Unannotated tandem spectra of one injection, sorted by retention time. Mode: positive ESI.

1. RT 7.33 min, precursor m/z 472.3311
- mz:132.046 ab:3
- mz:134.060 ab:8
- mz:153.045 ab:4
- mz:160.038 ab:7
- mz:178.050 ab:40
- mz:179.053 ab:6
- mz:196.061 ab:100
- mz:197.063 ab:9
- mz:220.059 ab:4
- mz:238.073 ab:7
- mz:242.117 ab:2
- mz:316.300 ab:4
- mz:354.243 ab:3
- mz:372.253 ab:9
- mz:454.293 ab:3

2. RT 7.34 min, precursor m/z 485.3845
- mz:91.057 ab:11
- mz:132.056 ab:6
- mz:135.111 ab:7
- mz:145.099 ab:8
- mz:159.102 ab:7
- mz:162.092 ab:7
- mz:165.087 ab:7
- mz:165.134 ab:7
- mz:321.276 ab:100
- mz:322.282 ab:38
- mz:340.211 ab:5
- mz:445.262 ab:10
- mz:483.358 ab:8

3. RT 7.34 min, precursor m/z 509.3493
- mz:98.984 ab:41
- mz:109.102 ab:8
- mz:135.120 ab:3
- mz:151.148 ab:3
- mz:155.010 ab:100
- mz:156.014 ab:4
- mz:159.113 ab:3
- mz:173.024 ab:8
- mz:187.120 ab:2
- mz:189.125 ab:3
- mz:229.047 ab:10
- mz:236.091 ab:3
- mz:250.176 ab:3
- mz:263.232 ab:3
- mz:292.299 ab:2
- mz:299.135 ab:3
- mz:375.222 ab:3
- mz:442.318 ab:3
- mz:507.316 ab:5

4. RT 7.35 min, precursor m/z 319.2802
- mz:91.053 ab:14
- mz:93.070 ab:5
- mz:95.049 ab:37
- mz:95.084 ab:9
- mz:105.069 ab:12
- mz:107.087 ab:5
- mz:109.063 ab:6
- mz:109.101 ab:4
- mz:113.059 ab:100
- mz:114.064 ab:6
- mz:117.070 ab:7
- mz:119.085 ab:8
- mz:121.101 ab:8
- mz:129.070 ab:5
- mz:131.083 ab:6
- mz:133.100 ab:11
- mz:137.097 ab:4
- mz:139.075 ab:7
- mz:145.102 ab:8
- mz:147.117 ab:9
- mz:159.117 ab:4
- mz:165.092 ab:17

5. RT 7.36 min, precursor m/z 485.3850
- mz:144.081 ab:19
- mz:145.081 ab:7
- mz:146.063 ab:3
- mz:159.093 ab:5
- mz:165.082 ab:4
- mz:187.071 ab:3
- mz:188.071 ab:14
- mz:204.124 ab:4
- mz:205.098 ab:4
- mz:213.083 ab:3
- mz:227.102 ab:3
- mz:228.115 ab:3
- mz:320.272 ab:3
- mz:321.277 ab:100
- mz:322.283 ab:22
- mz:323.287 ab:3
- mz:373.226 ab:2
- mz:428.312 ab:3
- mz:439.337 ab:3
- mz:445.254 ab:3
- mz:482.405 ab:3
- mz:483.346 ab:9

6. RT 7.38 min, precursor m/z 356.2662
- mz:95.084 ab:15
- mz:97.094 ab:8
- mz:98.975 ab:100
- mz:105.071 ab:17
- mz:107.086 ab:23
- mz:109.101 ab:7
- mz:113.062 ab:19
- mz:116.987 ab:39
- mz:119.083 ab:7
- mz:121.101 ab:23
- mz:134.995 ab:27
- mz:135.115 ab:11
- mz:145.097 ab:6
- mz:147.117 ab:10
- mz:153.007 ab:23
- mz:175.148 ab:8
- mz:177.163 ab:7
- mz:197.115 ab:10
- mz:219.211 ab:8
- mz:315.193 ab:6
- mz:333.210 ab:55
- mz:334.208 ab:10

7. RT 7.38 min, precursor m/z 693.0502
- mz:197.120 ab:3
- mz:206.125 ab:2
- mz:333.209 ab:2
- mz:356.248 ab:13
- mz:356.750 ab:6
- mz:359.256 ab:100
- mz:360.259 ab:11
- mz:375.221 ab:3

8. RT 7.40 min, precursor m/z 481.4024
- mz:132.080 ab:3
- mz:143.075 ab:2
- mz:144.081 ab:100
- mz:145.083 ab:11
- mz:156.082 ab:6
- mz:165.091 ab:4
- mz:174.090 ab:7
- mz:185.106 ab:2
- mz:203.117 ab:18
- mz:204.119 ab:3
- mz:350.307 ab:5
- mz:351.305 ab:2

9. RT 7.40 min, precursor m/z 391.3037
- mz:109.065 ab:4
- mz:121.065 ab:2
- mz:137.059 ab:100
- mz:137.095 ab:3
- mz:138.064 ab:8
- mz:149.095 ab:3
- mz:151.075 ab:3
- mz:163.075 ab:16
- mz:164.082 ab:2
- mz:165.091 ab:30
- mz:166.093 ab:5
- mz:177.091 ab:58
- mz:178.096 ab:6
- mz:191.107 ab:25
- mz:192.113 ab:4
- mz:205.121 ab:4
- mz:373.281 ab:2

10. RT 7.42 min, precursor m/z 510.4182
- mz:86.098 ab:7
- mz:104.084 ab:3
- mz:104.107 ab:87
- mz:105.110 ab:5
- mz:124.999 ab:26
- mz:155.013 ab:8
- mz:181.026 ab:4
- mz:184.073 ab:100
- mz:185.075 ab:9
- mz:229.047 ab:2
- mz:508.375 ab:4

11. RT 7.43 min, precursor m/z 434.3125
- mz:95.084 ab:5
- mz:97.102 ab:5
- mz:108.041 ab:6
- mz:109.100 ab:10
- mz:123.118 ab:10
- mz:133.101 ab:4
- mz:136.039 ab:100
- mz:137.042 ab:7
- mz:141.128 ab:18
- mz:154.050 ab:38
- mz:157.063 ab:4
- mz:161.133 ab:5
- mz:169.155 ab:4
- mz:199.112 ab:9
- mz:235.243 ab:5
- mz:245.226 ab:6
- mz:253.255 ab:5
- mz:263.238 ab:6
- mz:276.158 ab:7
- mz:299.259 ab:4
- mz:398.265 ab:4
- mz:416.275 ab:9

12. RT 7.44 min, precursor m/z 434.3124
- mz:95.085 ab:6
- mz:107.084 ab:4
- mz:108.043 ab:6
- mz:109.101 ab:6
- mz:121.101 ab:3
- mz:123.116 ab:9
- mz:133.100 ab:4
- mz:136.039 ab:100
- mz:137.042 ab:7
- mz:141.127 ab:16
- mz:147.115 ab:3
- mz:154.050 ab:41
- mz:155.056 ab:3
- mz:161.133 ab:3
- mz:169.157 ab:3
- mz:235.243 ab:3
- mz:245.227 ab:6
- mz:253.252 ab:7
- mz:263.237 ab:4
- mz:276.160 ab:7
- mz:398.271 ab:4
- mz:416.280 ab:10

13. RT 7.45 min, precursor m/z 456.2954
- mz:95.081 ab:3
- mz:107.086 ab:2
- mz:123.118 ab:4
- mz:149.099 ab:4
- mz:165.092 ab:6
- mz:167.077 ab:2
- mz:175.150 ab:2
- mz:177.048 ab:2
- mz:178.026 ab:2
- mz:191.181 ab:3
- mz:205.125 ab:2
- mz:309.304 ab:2
- mz:361.271 ab:2
- mz:438.184 ab:3
- mz:438.264 ab:100
- mz:439.266 ab:27
- mz:440.270 ab:5

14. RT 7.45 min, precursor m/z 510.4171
- mz:86.096 ab:5
- mz:98.983 ab:2
- mz:104.107 ab:61
- mz:105.108 ab:4
- mz:125.000 ab:26
- mz:181.027 ab:11
- mz:184.074 ab:100
- mz:185.077 ab:7
- mz:240.097 ab:8
- mz:508.372 ab:10

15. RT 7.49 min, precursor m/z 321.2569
- mz:91.053 ab:34
- mz:93.069 ab:30
- mz:95.048 ab:36
- mz:95.086 ab:22
- mz:105.070 ab:37
- mz:107.085 ab:28
- mz:113.059 ab:100
- mz:117.071 ab:24
- mz:119.085 ab:38
- mz:121.101 ab:46
- mz:131.085 ab:34
- mz:133.102 ab:39
- mz:135.117 ab:25
- mz:143.085 ab:25
- mz:145.100 ab:64
- mz:147.117 ab:46
- mz:159.117 ab:28
- mz:161.132 ab:23
- mz:171.117 ab:31
- mz:173.132 ab:22
- mz:175.149 ab:23
- mz:243.211 ab:26

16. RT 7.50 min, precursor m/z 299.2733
- mz:81.069 ab:35
- mz:91.053 ab:32
- mz:95.084 ab:82
- mz:105.070 ab:52
- mz:107.086 ab:56
- mz:109.100 ab:100
- mz:119.085 ab:42
- mz:121.101 ab:15
- mz:123.116 ab:71
- mz:131.084 ab:19
- mz:133.102 ab:33
- mz:135.118 ab:15
- mz:137.092 ab:15
- mz:141.127 ab:52
- mz:145.101 ab:15
- mz:147.116 ab:35
- mz:161.133 ab:25
- mz:169.156 ab:15
- mz:175.147 ab:17
- mz:185.134 ab:15
- mz:245.225 ab:30
- mz:253.255 ab:19

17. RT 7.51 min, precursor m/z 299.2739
- mz:81.069 ab:47
- mz:91.054 ab:44
- mz:93.069 ab:19
- mz:95.085 ab:100
- mz:96.089 ab:18
- mz:105.070 ab:43
- mz:107.085 ab:85
- mz:109.101 ab:86
- mz:119.084 ab:30
- mz:121.101 ab:25
- mz:123.116 ab:90
- mz:133.101 ab:44
- mz:135.117 ab:23
- mz:137.130 ab:18
- mz:141.127 ab:51
- mz:147.116 ab:23
- mz:161.132 ab:26
- mz:175.147 ab:19
- mz:183.176 ab:16
- mz:235.242 ab:19
- mz:245.227 ab:19
- mz:253.254 ab:18

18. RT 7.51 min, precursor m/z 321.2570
- mz:91.052 ab:62
- mz:93.067 ab:37
- mz:95.050 ab:84
- mz:95.085 ab:58
- mz:105.070 ab:65
- mz:107.085 ab:48
- mz:113.059 ab:100
- mz:119.084 ab:38
- mz:121.101 ab:45
- mz:131.085 ab:39
- mz:133.101 ab:75
- mz:135.117 ab:32
- mz:142.079 ab:26
- mz:143.084 ab:42
- mz:145.104 ab:47
- mz:147.117 ab:83
- mz:157.101 ab:29
- mz:171.117 ab:35
- mz:173.133 ab:46
- mz:175.149 ab:25
- mz:187.148 ab:25
- mz:245.228 ab:33

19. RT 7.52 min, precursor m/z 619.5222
- mz:321.240 ab:100
- mz:322.244 ab:20
- mz:323.247 ab:2
- mz:540.008 ab:2

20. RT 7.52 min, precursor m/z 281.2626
- mz:79.052 ab:11
- mz:81.069 ab:44
- mz:91.054 ab:50
- mz:92.058 ab:7
- mz:93.070 ab:20
- mz:95.084 ab:100
- mz:97.066 ab:9
- mz:97.101 ab:17
- mz:105.069 ab:48
- mz:107.086 ab:60
- mz:108.091 ab:8
- mz:109.101 ab:59
- mz:119.086 ab:44
- mz:121.098 ab:12
- mz:123.115 ab:33
- mz:125.098 ab:8
- mz:133.101 ab:24
- mz:135.116 ab:17
- mz:147.114 ab:18
- mz:151.115 ab:9
- mz:161.132 ab:13
- mz:245.229 ab:8

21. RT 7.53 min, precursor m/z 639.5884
- mz:95.085 ab:8
- mz:109.101 ab:10
- mz:111.116 ab:6
- mz:121.101 ab:10
- mz:123.116 ab:10
- mz:135.117 ab:9
- mz:141.127 ab:29
- mz:147.117 ab:8
- mz:149.133 ab:6
- mz:161.133 ab:7
- mz:175.148 ab:6
- mz:245.227 ab:21
- mz:253.253 ab:26
- mz:263.238 ab:22
- mz:281.248 ab:25
- mz:287.274 ab:9
- mz:299.258 ab:100
- mz:300.262 ab:18
- mz:305.284 ab:7
- mz:323.295 ab:16
- mz:343.223 ab:15
- mz:355.216 ab:6

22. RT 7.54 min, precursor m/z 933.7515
- mz:337.205 ab:4
- mz:355.215 ab:32
- mz:356.220 ab:6
- mz:360.283 ab:3
- mz:373.227 ab:19
- mz:374.230 ab:3
- mz:421.316 ab:3
- mz:635.455 ab:100
- mz:636.458 ab:38
- mz:637.461 ab:8

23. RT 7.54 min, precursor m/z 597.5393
- mz:97.101 ab:5
- mz:107.086 ab:5
- mz:109.100 ab:6
- mz:111.116 ab:7
- mz:123.117 ab:9
- mz:133.100 ab:4
- mz:137.131 ab:4
- mz:141.128 ab:33
- mz:142.131 ab:5
- mz:151.112 ab:4
- mz:165.127 ab:4
- mz:179.140 ab:3
- mz:235.241 ab:6
- mz:245.228 ab:18
- mz:253.253 ab:20
- mz:254.258 ab:5
- mz:263.238 ab:20
- mz:264.240 ab:4
- mz:281.248 ab:20
- mz:282.252 ab:4
- mz:299.258 ab:100
- mz:300.261 ab:18

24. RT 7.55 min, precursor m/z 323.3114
- mz:79.053 ab:10
- mz:81.070 ab:8
- mz:91.054 ab:31
- mz:93.068 ab:45
- mz:95.085 ab:100
- mz:97.066 ab:10
- mz:97.101 ab:9
- mz:105.069 ab:42
- mz:107.085 ab:49
- mz:109.100 ab:53
- mz:113.059 ab:11
- mz:119.085 ab:31
- mz:121.101 ab:51
- mz:123.116 ab:19
- mz:133.101 ab:28
- mz:135.116 ab:38
- mz:147.117 ab:25
- mz:149.132 ab:14
- mz:161.131 ab:13
- mz:175.149 ab:11
- mz:189.164 ab:8
- mz:321.240 ab:14

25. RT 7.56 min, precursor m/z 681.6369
- mz:95.085 ab:29
- mz:107.085 ab:16
- mz:109.100 ab:30
- mz:121.101 ab:43
- mz:123.116 ab:17
- mz:133.101 ab:19
- mz:135.117 ab:47
- mz:137.132 ab:11
- mz:147.116 ab:20
- mz:149.132 ab:23
- mz:151.148 ab:10
- mz:161.133 ab:20
- mz:163.148 ab:12
- mz:175.148 ab:21
- mz:189.164 ab:12
- mz:191.180 ab:19
- mz:205.195 ab:20
- mz:287.273 ab:61
- mz:288.277 ab:12
- mz:305.284 ab:40
- mz:323.294 ab:100
- mz:324.298 ab:24

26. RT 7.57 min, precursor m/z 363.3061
- mz:98.973 ab:97
- mz:105.070 ab:21
- mz:107.088 ab:29
- mz:119.084 ab:17
- mz:134.999 ab:36
- mz:151.114 ab:23
- mz:160.118 ab:33
- mz:169.123 ab:61
- mz:170.138 ab:18
- mz:172.128 ab:17
- mz:175.118 ab:18
- mz:177.117 ab:20
- mz:178.133 ab:49
- mz:179.041 ab:17
- mz:181.125 ab:48
- mz:190.130 ab:39
- mz:199.127 ab:23
- mz:303.199 ab:21
- mz:304.201 ab:21
- mz:321.211 ab:100
- mz:322.214 ab:86
- mz:343.226 ab:18

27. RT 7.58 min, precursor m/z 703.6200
- mz:190.131 ab:3
- mz:199.136 ab:4
- mz:360.280 ab:13
- mz:360.782 ab:7
- mz:361.284 ab:3
- mz:363.288 ab:100
- mz:364.291 ab:22
- mz:365.294 ab:2

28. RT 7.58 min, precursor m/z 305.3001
- mz:81.069 ab:26
- mz:91.054 ab:47
- mz:93.069 ab:69
- mz:95.085 ab:95
- mz:97.063 ab:12
- mz:105.069 ab:72
- mz:107.085 ab:49
- mz:109.101 ab:52
- mz:119.085 ab:59
- mz:121.100 ab:100
- mz:122.105 ab:16
- mz:123.117 ab:20
- mz:133.101 ab:72
- mz:135.117 ab:56
- mz:147.116 ab:39
- mz:149.131 ab:28
- mz:161.132 ab:45
- mz:175.148 ab:28
- mz:177.164 ab:13
- mz:189.163 ab:18
- mz:205.195 ab:15
- mz:287.273 ab:38

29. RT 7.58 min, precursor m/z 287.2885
- mz:79.052 ab:20
- mz:91.054 ab:77
- mz:93.069 ab:94
- mz:95.086 ab:60
- mz:105.069 ab:76
- mz:106.073 ab:14
- mz:107.085 ab:94
- mz:109.101 ab:45
- mz:119.084 ab:81
- mz:120.087 ab:23
- mz:121.101 ab:99
- mz:133.101 ab:76
- mz:135.116 ab:100
- mz:147.117 ab:65
- mz:149.131 ab:33
- mz:161.132 ab:55
- mz:163.146 ab:20
- mz:175.150 ab:70
- mz:189.167 ab:34
- mz:191.179 ab:29
- mz:205.196 ab:53
- mz:245.224 ab:15

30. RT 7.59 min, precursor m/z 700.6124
- mz:190.130 ab:5
- mz:199.136 ab:7
- mz:360.279 ab:29
- mz:360.781 ab:13
- mz:361.282 ab:4
- mz:363.287 ab:100
- mz:364.291 ab:9

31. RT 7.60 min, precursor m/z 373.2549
- mz:95.084 ab:16
- mz:106.069 ab:12
- mz:107.085 ab:13
- mz:113.059 ab:100
- mz:114.057 ab:10
- mz:121.103 ab:14
- mz:125.021 ab:30
- mz:125.100 ab:10
- mz:149.133 ab:18
- mz:161.009 ab:14
- mz:161.094 ab:12
- mz:178.171 ab:11
- mz:188.151 ab:15
- mz:245.980 ab:10
- mz:249.258 ab:12
- mz:261.955 ab:10
- mz:271.203 ab:12
- mz:291.229 ab:29
- mz:313.229 ab:13
- mz:313.285 ab:12
- mz:338.314 ab:11
- mz:354.304 ab:13

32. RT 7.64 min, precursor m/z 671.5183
- mz:125.022 ab:3
- mz:321.241 ab:15
- mz:322.246 ab:4
- mz:373.236 ab:100
- mz:374.238 ab:20
- mz:375.243 ab:5

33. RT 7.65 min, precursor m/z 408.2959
- mz:110.059 ab:9
- mz:111.082 ab:9
- mz:121.102 ab:9
- mz:134.025 ab:11
- mz:135.118 ab:8
- mz:136.039 ab:100
- mz:152.035 ab:86
- mz:153.040 ab:11
- mz:154.055 ab:22
- mz:180.029 ab:23
- mz:204.073 ab:11
- mz:219.207 ab:10
- mz:220.101 ab:8
- mz:232.096 ab:10
- mz:236.092 ab:10
- mz:246.117 ab:13
- mz:250.102 ab:9
- mz:321.162 ab:8
- mz:357.248 ab:9
- mz:372.247 ab:9
- mz:373.251 ab:10
- mz:390.267 ab:50

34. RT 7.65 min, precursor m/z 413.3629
- mz:102.055 ab:4
- mz:111.042 ab:5
- mz:123.081 ab:3
- mz:130.050 ab:3
- mz:145.100 ab:4
- mz:149.095 ab:6
- mz:151.076 ab:30
- mz:159.077 ab:3
- mz:162.069 ab:4
- mz:165.092 ab:9
- mz:176.081 ab:4
- mz:177.091 ab:100
- mz:178.092 ab:12
- mz:189.088 ab:8
- mz:191.108 ab:30
- mz:192.111 ab:5
- mz:203.107 ab:18
- mz:205.120 ab:8
- mz:217.125 ab:6
- mz:218.125 ab:3
- mz:231.141 ab:9
- mz:355.216 ab:7

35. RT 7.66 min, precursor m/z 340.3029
- mz:91.051 ab:8
- mz:93.067 ab:10
- mz:95.084 ab:13
- mz:105.068 ab:17
- mz:107.086 ab:8
- mz:109.099 ab:27
- mz:119.086 ab:7
- mz:121.100 ab:10
- mz:133.101 ab:8
- mz:135.117 ab:17
- mz:137.097 ab:20
- mz:142.159 ab:29
- mz:147.117 ab:18
- mz:154.124 ab:27
- mz:172.136 ab:25
- mz:189.164 ab:8
- mz:231.096 ab:7
- mz:247.084 ab:8
- mz:280.264 ab:100
- mz:281.266 ab:9
- mz:298.274 ab:75
- mz:299.277 ab:22

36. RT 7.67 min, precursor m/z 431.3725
- mz:95.087 ab:4
- mz:109.101 ab:3
- mz:123.076 ab:3
- mz:135.081 ab:3
- mz:149.093 ab:3
- mz:149.138 ab:3
- mz:151.076 ab:100
- mz:152.079 ab:15
- mz:158.993 ab:3
- mz:162.063 ab:3
- mz:165.093 ab:8
- mz:166.083 ab:3
- mz:177.092 ab:24
- mz:178.097 ab:4
- mz:189.089 ab:8
- mz:191.104 ab:8
- mz:201.043 ab:3
- mz:203.108 ab:25
- mz:213.057 ab:3
- mz:217.123 ab:4
- mz:231.141 ab:3
- mz:413.353 ab:4

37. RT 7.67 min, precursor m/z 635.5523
- mz:123.041 ab:4
- mz:177.057 ab:3
- mz:213.085 ab:4
- mz:231.092 ab:14
- mz:247.089 ab:3
- mz:285.077 ab:3
- mz:304.088 ab:3
- mz:321.242 ab:100
- mz:322.244 ab:26
- mz:337.204 ab:17
- mz:337.272 ab:34
- mz:338.209 ab:4
- mz:338.276 ab:9
- mz:355.217 ab:70
- mz:356.222 ab:11
- mz:357.235 ab:3
- mz:373.227 ab:25
- mz:374.231 ab:4
- mz:378.229 ab:3
- mz:423.292 ab:9
- mz:557.329 ab:3
- mz:575.329 ab:11

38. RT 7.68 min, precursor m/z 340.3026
- mz:95.083 ab:12
- mz:105.071 ab:10
- mz:107.084 ab:7
- mz:109.101 ab:9
- mz:121.100 ab:11
- mz:123.115 ab:9
- mz:133.100 ab:19
- mz:134.102 ab:8
- mz:135.116 ab:7
- mz:137.096 ab:11
- mz:137.129 ab:7
- mz:142.161 ab:25
- mz:151.112 ab:11
- mz:154.123 ab:28
- mz:161.132 ab:8
- mz:172.135 ab:14
- mz:182.155 ab:7
- mz:182.193 ab:7
- mz:280.264 ab:96
- mz:281.265 ab:15
- mz:298.273 ab:100
- mz:299.276 ab:10

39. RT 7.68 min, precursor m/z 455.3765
- mz:107.085 ab:62
- mz:133.102 ab:54
- mz:135.119 ab:66
- mz:149.130 ab:35
- mz:160.036 ab:30
- mz:175.149 ab:76
- mz:177.168 ab:50
- mz:187.147 ab:37
- mz:189.165 ab:95
- mz:190.170 ab:42
- mz:191.177 ab:53
- mz:199.147 ab:33
- mz:201.163 ab:100
- mz:207.178 ab:33
- mz:213.162 ab:34
- mz:219.174 ab:47
- mz:235.170 ab:45
- mz:245.188 ab:28
- mz:301.217 ab:40
- mz:355.223 ab:38
- mz:427.364 ab:71
- mz:437.356 ab:31

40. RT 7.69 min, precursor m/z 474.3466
- mz:132.043 ab:3
- mz:134.060 ab:8
- mz:153.042 ab:6
- mz:160.039 ab:12
- mz:178.050 ab:55
- mz:179.053 ab:5
- mz:196.061 ab:100
- mz:197.064 ab:10

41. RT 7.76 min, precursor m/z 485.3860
- mz:105.028 ab:2
- mz:121.069 ab:2
- mz:165.086 ab:3
- mz:166.094 ab:3
- mz:195.134 ab:3
- mz:203.135 ab:2
- mz:215.185 ab:2
- mz:227.097 ab:2
- mz:242.050 ab:3
- mz:256.260 ab:4
- mz:295.153 ab:3
- mz:299.183 ab:3
- mz:316.298 ab:9
- mz:321.275 ab:100
- mz:322.279 ab:21
- mz:323.285 ab:7
- mz:331.190 ab:3
- mz:467.316 ab:2
- mz:467.366 ab:3
- mz:483.300 ab:3
- mz:483.337 ab:3
- mz:483.366 ab:2

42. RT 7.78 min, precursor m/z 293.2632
- mz:79.057 ab:10
- mz:81.068 ab:23
- mz:91.054 ab:18
- mz:93.068 ab:44
- mz:95.086 ab:100
- mz:105.072 ab:10
- mz:107.084 ab:26
- mz:109.100 ab:43
- mz:117.068 ab:13
- mz:119.084 ab:9
- mz:121.099 ab:19
- mz:123.116 ab:11
- mz:131.086 ab:34
- mz:133.100 ab:17
- mz:135.116 ab:27
- mz:145.101 ab:28
- mz:147.115 ab:26
- mz:149.129 ab:21
- mz:159.116 ab:17
- mz:173.131 ab:16
- mz:187.147 ab:17
- mz:219.214 ab:8

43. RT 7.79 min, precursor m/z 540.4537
- mz:102.090 ab:6
- mz:123.117 ab:9
- mz:128.108 ab:3
- mz:181.157 ab:2
- mz:184.072 ab:7
- mz:256.266 ab:2
- mz:283.265 ab:40
- mz:284.267 ab:13
- mz:300.289 ab:5
- mz:340.321 ab:100
- mz:341.326 ab:31
- mz:342.323 ab:3
- mz:366.338 ab:9
- mz:367.339 ab:3

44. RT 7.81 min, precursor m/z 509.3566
- mz:107.082 ab:3
- mz:109.102 ab:3
- mz:111.119 ab:3
- mz:119.083 ab:3
- mz:137.097 ab:5
- mz:159.118 ab:3
- mz:164.079 ab:3
- mz:165.090 ab:80
- mz:166.096 ab:17
- mz:173.098 ab:4
- mz:184.070 ab:5
- mz:190.099 ab:3
- mz:191.101 ab:3
- mz:205.122 ab:69
- mz:206.126 ab:7
- mz:231.036 ab:6
- mz:245.048 ab:100
- mz:246.052 ab:14
- mz:247.046 ab:7
- mz:285.080 ab:42
- mz:286.083 ab:9
- mz:321.214 ab:3

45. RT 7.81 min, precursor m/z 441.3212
- mz:93.069 ab:20
- mz:95.086 ab:23
- mz:107.086 ab:31
- mz:109.102 ab:36
- mz:116.986 ab:18
- mz:119.088 ab:17
- mz:121.103 ab:26
- mz:149.097 ab:26
- mz:159.118 ab:37
- mz:161.131 ab:17
- mz:165.092 ab:100
- mz:173.128 ab:23
- mz:175.150 ab:22
- mz:187.149 ab:18
- mz:201.159 ab:23
- mz:203.181 ab:17
- mz:205.161 ab:16
- mz:227.181 ab:33
- mz:245.190 ab:29
- mz:273.226 ab:19
- mz:319.195 ab:16
- mz:439.300 ab:16

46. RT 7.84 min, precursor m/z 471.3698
- mz:91.053 ab:8
- mz:93.070 ab:7
- mz:95.084 ab:7
- mz:132.047 ab:7
- mz:134.062 ab:12
- mz:148.099 ab:6
- mz:153.040 ab:6
- mz:157.099 ab:6
- mz:160.038 ab:9
- mz:177.051 ab:6
- mz:178.052 ab:54
- mz:180.101 ab:6
- mz:191.071 ab:6
- mz:196.059 ab:100
- mz:199.147 ab:9
- mz:213.086 ab:13
- mz:261.159 ab:7
- mz:321.275 ab:48
- mz:322.278 ab:7
- mz:451.336 ab:10
- mz:468.374 ab:10
- mz:469.336 ab:11

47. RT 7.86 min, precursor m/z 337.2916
- mz:79.048 ab:17
- mz:81.071 ab:46
- mz:91.053 ab:61
- mz:93.070 ab:85
- mz:95.084 ab:86
- mz:105.069 ab:100
- mz:107.084 ab:66
- mz:109.101 ab:48
- mz:119.084 ab:69
- mz:120.088 ab:15
- mz:121.101 ab:85
- mz:123.080 ab:22
- mz:123.114 ab:15
- mz:133.100 ab:51
- mz:135.117 ab:85
- mz:147.042 ab:11
- mz:147.116 ab:41
- mz:149.132 ab:29
- mz:161.132 ab:15
- mz:175.145 ab:11
- mz:203.034 ab:21
- mz:259.244 ab:20

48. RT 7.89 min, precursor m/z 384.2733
- mz:95.081 ab:2
- mz:103.053 ab:12
- mz:109.101 ab:3
- mz:121.029 ab:2
- mz:128.063 ab:3
- mz:131.050 ab:11
- mz:135.044 ab:100
- mz:136.047 ab:15
- mz:145.066 ab:9
- mz:149.064 ab:2
- mz:154.117 ab:3
- mz:159.044 ab:2
- mz:161.062 ab:12
- mz:161.135 ab:2
- mz:183.076 ab:2
- mz:185.072 ab:2
- mz:187.076 ab:3
- mz:189.093 ab:3
- mz:283.086 ab:2
- mz:283.170 ab:4
- mz:311.160 ab:2
- mz:324.326 ab:2

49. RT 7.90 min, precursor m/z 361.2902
- mz:93.066 ab:21
- mz:97.101 ab:16
- mz:98.975 ab:100
- mz:100.970 ab:17
- mz:102.969 ab:29
- mz:110.058 ab:33
- mz:115.008 ab:27
- mz:116.985 ab:42
- mz:119.085 ab:18
- mz:128.046 ab:16
- mz:134.999 ab:55
- mz:135.115 ab:29
- mz:136.038 ab:31
- mz:169.039 ab:21
- mz:189.122 ab:30
- mz:198.131 ab:41
- mz:257.110 ab:18
- mz:321.275 ab:20
- mz:335.206 ab:20
- mz:336.212 ab:19
- mz:336.234 ab:24
- mz:337.227 ab:18

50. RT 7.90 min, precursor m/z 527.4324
- mz:95.085 ab:3
- mz:98.974 ab:17
- mz:116.986 ab:11
- mz:134.996 ab:6
- mz:153.007 ab:4
- mz:158.997 ab:3
- mz:168.115 ab:3
- mz:177.126 ab:3
- mz:189.122 ab:93
- mz:198.128 ab:100
- mz:200.126 ab:3
- mz:207.134 ab:7
- mz:210.140 ab:3
- mz:214.050 ab:3
- mz:232.061 ab:8
- mz:321.277 ab:6
- mz:335.226 ab:11
- mz:358.264 ab:54
- mz:358.765 ab:24
- mz:359.267 ab:9
- mz:377.238 ab:45
- mz:378.240 ab:9

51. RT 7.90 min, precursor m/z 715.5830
- mz:189.124 ab:3
- mz:198.129 ab:3
- mz:245.032 ab:4
- mz:255.052 ab:2
- mz:263.237 ab:3
- mz:321.279 ab:7
- mz:361.272 ab:100
- mz:362.275 ab:24
- mz:363.278 ab:3
- mz:375.251 ab:17
- mz:376.255 ab:7
- mz:376.321 ab:4
- mz:377.266 ab:97
- mz:378.268 ab:28
- mz:379.275 ab:4
- mz:393.207 ab:6
- mz:394.210 ab:2
- mz:395.207 ab:10
- mz:396.217 ab:2
- mz:397.203 ab:3

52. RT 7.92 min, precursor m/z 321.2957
- mz:79.053 ab:13
- mz:81.069 ab:32
- mz:87.044 ab:9
- mz:91.054 ab:60
- mz:93.069 ab:48
- mz:95.049 ab:19
- mz:95.085 ab:100
- mz:96.088 ab:10
- mz:105.069 ab:58
- mz:107.085 ab:42
- mz:109.101 ab:50
- mz:113.059 ab:28
- mz:117.070 ab:16
- mz:119.085 ab:32
- mz:121.101 ab:31
- mz:123.117 ab:10
- mz:131.085 ab:29
- mz:133.101 ab:31
- mz:135.115 ab:16
- mz:145.102 ab:16
- mz:147.116 ab:12
- mz:159.116 ab:9

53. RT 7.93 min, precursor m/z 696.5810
- mz:189.122 ab:14
- mz:198.128 ab:29
- mz:207.133 ab:2
- mz:358.264 ab:100
- mz:358.765 ab:46
- mz:359.267 ab:12
- mz:359.768 ab:2
- mz:360.261 ab:2
- mz:361.272 ab:100
- mz:362.275 ab:9
- mz:377.237 ab:8

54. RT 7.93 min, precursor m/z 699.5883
- mz:189.122 ab:5
- mz:198.128 ab:11
- mz:358.264 ab:29
- mz:358.766 ab:17
- mz:359.267 ab:6
- mz:361.272 ab:100
- mz:362.275 ab:22
- mz:363.279 ab:3
- mz:377.237 ab:3

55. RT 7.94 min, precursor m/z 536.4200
- mz:95.084 ab:30
- mz:98.975 ab:37
- mz:109.101 ab:25
- mz:116.986 ab:23
- mz:123.114 ab:18
- mz:135.118 ab:25
- mz:189.123 ab:100
- mz:191.021 ab:34
- mz:195.069 ab:22
- mz:198.128 ab:99
- mz:203.020 ab:22
- mz:241.037 ab:27
- mz:245.035 ab:18
- mz:263.240 ab:17
- mz:321.275 ab:39
- mz:322.283 ab:17
- mz:358.264 ab:30
- mz:358.774 ab:24
- mz:377.236 ab:79
- mz:393.205 ab:54
- mz:394.209 ab:22
- mz:395.210 ab:34

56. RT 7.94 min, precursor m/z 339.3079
- mz:81.073 ab:26
- mz:91.054 ab:56
- mz:93.070 ab:58
- mz:95.048 ab:25
- mz:95.085 ab:84
- mz:105.070 ab:59
- mz:107.086 ab:100
- mz:109.101 ab:86
- mz:113.061 ab:48
- mz:119.085 ab:43
- mz:121.100 ab:82
- mz:123.116 ab:21
- mz:131.085 ab:33
- mz:133.099 ab:69
- mz:135.079 ab:21
- mz:135.116 ab:36
- mz:145.102 ab:33
- mz:147.116 ab:31
- mz:159.119 ab:24
- mz:163.145 ab:21
- mz:175.148 ab:31
- mz:263.241 ab:28

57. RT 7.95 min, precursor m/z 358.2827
- mz:93.070 ab:10
- mz:95.085 ab:25
- mz:98.975 ab:100
- mz:107.086 ab:20
- mz:108.094 ab:8
- mz:109.100 ab:19
- mz:116.986 ab:51
- mz:119.085 ab:13
- mz:123.119 ab:14
- mz:133.100 ab:9
- mz:134.105 ab:13
- mz:134.997 ab:24
- mz:147.117 ab:12
- mz:153.006 ab:7
- mz:177.126 ab:8
- mz:180.119 ab:8
- mz:189.122 ab:39
- mz:198.129 ab:29
- mz:246.231 ab:10
- mz:261.256 ab:10
- mz:321.277 ab:9
- mz:335.229 ab:13

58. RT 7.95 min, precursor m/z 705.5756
- mz:189.122 ab:28
- mz:198.128 ab:41
- mz:241.039 ab:6
- mz:263.237 ab:5
- mz:303.267 ab:5
- mz:321.278 ab:21
- mz:358.263 ab:100
- mz:358.765 ab:46
- mz:359.265 ab:11
- mz:361.270 ab:11
- mz:362.275 ab:10
- mz:363.282 ab:7
- mz:365.255 ab:7
- mz:366.258 ab:11
- mz:367.283 ab:45
- mz:368.252 ab:7
- mz:368.282 ab:10
- mz:377.236 ab:16
- mz:393.208 ab:20
- mz:395.210 ab:19
- mz:396.215 ab:8
- mz:397.210 ab:7

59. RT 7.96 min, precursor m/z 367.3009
- mz:93.068 ab:25
- mz:95.082 ab:24
- mz:98.975 ab:100
- mz:116.985 ab:42
- mz:121.102 ab:32
- mz:131.000 ab:48
- mz:133.097 ab:22
- mz:134.997 ab:46
- mz:149.012 ab:77
- mz:157.024 ab:26
- mz:159.010 ab:24
- mz:167.025 ab:66
- mz:171.013 ab:22
- mz:173.015 ab:25
- mz:177.004 ab:22
- mz:187.023 ab:43
- mz:189.130 ab:29
- mz:195.064 ab:29
- mz:198.131 ab:27
- mz:201.023 ab:32
- mz:241.032 ab:24
- mz:337.204 ab:34

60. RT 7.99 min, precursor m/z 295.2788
- mz:83.082 ab:6
- mz:95.050 ab:74
- mz:96.053 ab:9
- mz:105.070 ab:9
- mz:109.028 ab:4
- mz:109.064 ab:7
- mz:113.059 ab:100
- mz:114.063 ab:13
- mz:117.071 ab:4
- mz:149.991 ab:5

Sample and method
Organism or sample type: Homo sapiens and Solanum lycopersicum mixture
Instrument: maXis
Serum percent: 0
Extract: 70/30 methanol/water, SPE Oasis HLB
Material: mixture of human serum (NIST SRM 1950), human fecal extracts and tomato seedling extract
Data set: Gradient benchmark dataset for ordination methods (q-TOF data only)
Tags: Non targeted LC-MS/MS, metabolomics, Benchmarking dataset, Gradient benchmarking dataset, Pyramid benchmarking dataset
